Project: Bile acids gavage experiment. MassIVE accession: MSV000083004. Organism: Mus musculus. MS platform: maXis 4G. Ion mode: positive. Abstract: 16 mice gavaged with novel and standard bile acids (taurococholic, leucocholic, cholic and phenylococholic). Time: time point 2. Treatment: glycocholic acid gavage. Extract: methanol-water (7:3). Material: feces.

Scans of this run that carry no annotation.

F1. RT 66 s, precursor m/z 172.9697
116.9335:535 133.9823:749 156.9702:999 160.0770:598

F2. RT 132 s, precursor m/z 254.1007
133.0540:86 145.0648:74 175.1225:78 175.9852:78 180.9228:95 186.0094:84 198.9280:234 216.9342:179 234.9522:999 236.9505:110

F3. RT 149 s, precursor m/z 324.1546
103.0601:94 110.0731:95 112.0441:99 116.0757:122 120.0848:999 130.0904:84 136.0822:139 166.0391:83 189.1023:105 217.1317:106

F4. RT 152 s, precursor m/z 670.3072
204.0885:150 281.1203:145 289.1400:187 299.1252:999 300.1221:286 313.1361:119 331.1528:226 332.1482:169 386.1596:95 418.1782:306

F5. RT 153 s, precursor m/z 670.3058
204.0891:135 234.0993:81 281.1077:329 283.1093:80 289.1413:300 299.1244:999 300.1306:175 313.1436:90 331.1509:401 418.1827:288

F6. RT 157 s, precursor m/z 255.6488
84.0861:244 95.0517:105 110.0780:169 136.0788:999 137.0785:168 140.9229:108 160.0825:124 178.0889:174 234.9501:158 252.9486:200

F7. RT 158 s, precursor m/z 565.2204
134.1006:903 135.0986:125 138.0580:205 151.1220:159 153.0617:90 197.1301:999 198.1340:141 223.1061:120 273.1172:93 385.1554:162

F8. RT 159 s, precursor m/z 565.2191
97.0346:81 133.0743:80 134.0998:999 138.0587:189 187.1136:81 195.1149:130 197.1299:895 204.1336:103 212.0995:95 223.1076:119

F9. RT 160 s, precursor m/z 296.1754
91.0585:158 119.0509:262 120.0829:136 129.1068:208 130.0905:92 136.0790:999 137.0798:116 141.1064:129 147.1157:306 244.1656:288

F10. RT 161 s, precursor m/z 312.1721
84.0868:339 120.0842:999 129.1064:276 130.0905:518 140.0743:199 147.1149:498 168.0691:197 203.1036:695 231.0998:312 294.1800:300

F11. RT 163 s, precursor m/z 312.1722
84.0870:579 110.0763:272 120.0842:999 129.1042:455 130.0911:757 140.0734:333 147.1153:780 203.1048:949 249.1219:381 294.1787:343

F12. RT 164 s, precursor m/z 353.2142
84.0867:309 110.0750:370 139.1288:131 164.1092:189 165.1044:999 249.1550:199 290.1880:268 294.1840:159 308.2068:171 336.1872:214
